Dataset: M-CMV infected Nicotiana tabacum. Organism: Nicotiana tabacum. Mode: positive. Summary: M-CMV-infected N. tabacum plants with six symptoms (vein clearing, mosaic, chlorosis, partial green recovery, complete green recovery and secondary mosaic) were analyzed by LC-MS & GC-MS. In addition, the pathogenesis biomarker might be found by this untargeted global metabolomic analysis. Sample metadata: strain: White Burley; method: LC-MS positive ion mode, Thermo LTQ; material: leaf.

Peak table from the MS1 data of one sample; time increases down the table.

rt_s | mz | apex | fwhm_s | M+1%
280 | 502.1 | 2.1e5 | 2 | 29
280 | 507.5 | 9.6e4 | 2 | 51
280 | 331.1 | 5.1e5 | 2 | -
280 | 332.1 | 2.7e5 | 2 | 26
280 | 314.2 | 1.7e5 | 2 | -
280 | 336.3 | 1.3e5 | 2 | -
280 | 268.3 | 1.1e5 | 2 | -
280 | 426.2 | 8.8e4 | 2 | 32
280 | 315.3 | 8.6e4 | 2 | -
282 | 96.1 | 1.5e6 | 6 | -
285 | 502.1 | 2.9e5 | 1 | 28
285 | 507.5 | 2.2e5 | 2 | 24
286 | 805.4 | 5.4e5 | 2 | 50
286 | 215.9 | 4.8e5 | 1 | 16
286 | 199.1 | 2.1e5 | 3 | 15
286 | 827.6 | 1.3e5 | 2 | 59
286 | 221.2 | 1.0e5 | 2 | 16
288 | 105.8 | 1.0e5 | 12 | -
289 | 274.4 | 2.0e6 | 2 | 18
289 | 318.4 | 1.3e6 | 2 | 22
289 | 362.5 | 2.8e5 | 2 | 19
290 | 346.2 | 2.5e6 | 2 | 19
290 | 351.3 | 7.2e5 | 2 | 21
290 | 679.1 | 3.9e5 | 2 | 36
290 | 345.6 | 3.4e5 | 3 | -
290 | 673.9 | 2.9e5 | 2 | -
290 | 213.1 | 1.1e5 | 2 | -
290 | 678.3 | 8.3e4 | 2 | -
290 | 311.2 | 8.3e4 | 2 | -
290 | 158.1 | 2.2e5 | 2 | -
290 | 310.1 | 1.5e5 | 2 | -
291 | 244.2 | 5.1e5 | 2 | 21
291 | 266.2 | 1.7e5 | 2 | 17
291 | 230.3 | 4.2e5 | 2 | 16
292 | 790.5 | 1.2e5 | 33 | -
293 | 288.4 | 2.3e5 | 2 | 21
293 | 186.2 | 3.9e5 | 2 | 17
293 | 228.2 | 2.5e5 | 2 | 19
293 | 282.3 | 1.4e5 | 2 | 20
295 | 372.1 | 8.0e4 | 5 | -
295 | 339.9 | 1.7e5 | 2 | 29
295 | 345.4 | 1.6e5 | 2 | -
296 | 288.4 | 5.3e5 | 2 | 17
296 | 304.3 | 1.2e5 | 6 | -
296 | 393.4 | 5.5e5 | 3 | 23
297 | 95.5 | 2.7e5 | 2 | -
297 | 291.4 | 1.9e5 | 2 | 18
297 | 348.2 | 1.3e6 | 2 | 23
297 | 404.1 | 6.5e5 | 2 | 23
297 | 353.4 | 4.4e5 | 2 | 26
297 | 388.0 | 3.2e5 | 3 | 25
297 | 409.4 | 9.3e4 | 2 | 34
298 | 225.2 | 1.2e5 | 2 | -
298 | 371.3 | 9.9e4 | 2 | -
299 | 302.5 | 7.3e5 | 2 | 26
299 | 346.5 | 4.6e5 | 2 | -
300 | 502.2 | 1.1e5 | 2 | 30
300 | 258.4 | 1.3e5 | 2 | 18
300 | 183.1 | 7.6e4 | 2 | -
301 | 345.4 | 1.0e5 | 4 | -
302 | 316.5 | 3.2e5 | 3 | 24
302 | 287.2 | 9.5e4 | 5 | -
303 | 356.1 | 4.2e5 | 3 | 33
303 | 361.4 | 3.0e5 | 3 | 21
303 | 311.3 | 2.4e5 | 2 | 29
303 | 333.4 | 1.2e5 | 2 | -
303 | 355.5 | 1.1e5 | 3 | -
304 | 374.5 | 1.6e5 | 1 | 29
304 | 284.4 | 1.1e5 | 1 | 31
304 | 328.1 | 1.5e5 | 3 | 26
304 | 275.2 | 1.9e5 | 2 | 17
305 | 631.4 | 1.7e5 | 2 | 23
305 | 626.2 | 1.6e5 | 2 | 31
305 | 659.4 | 7.9e4 | 3 | 30
307 | 337.2 | 5.8e5 | 1 | -
307 | 332.1 | 1.2e6 | 1 | 20
307 | 651.1 | 1.5e5 | 3 | -
307 | 436.3 | 8.2e4 | 2 | -
307 | 358.6 | 7.7e4 | 2 | -
308 | 432.1 | 2.5e6 | 2 | 24
308 | 437.4 | 4.9e5 | 2 | 22
308 | 851.1 | 1.1e5 | 2 | -
308 | 294.1 | 8.4e4 | 2 | -
308 | 248.1 | 1.9e5 | 2 | 18
308 | 752.0 | 1.1e5 | 2 | 46
308 | 759.1 | 8.8e4 | 2 | 43
309 | 338.1 | 3.4e5 | 2 | 25
309 | 303.3 | 2.6e5 | 2 | -
309 | 343.4 | 2.1e5 | 2 | -
309 | 305.3 | 2.0e5 | 2 | 26
309 | 652.2 | 1.6e5 | 3 | 49
309 | 657.4 | 1.4e5 | 2 | 41
310 | 640.2 | 1.3e6 | 2 | 33
310 | 645.5 | 1.1e6 | 2 | 24
310 | 95.5 | 2.1e5 | 4 | -
310 | 639.5 | 1.5e5 | 2 | -
310 | 701.5 | 8.3e4 | 2 | -
311 | 328.2 | 1.4e5 | 3 | 30
311 | 287.2 | 1.1e5 | 2 | -
312 | 370.1 | 1.6e5 | 3 | 25
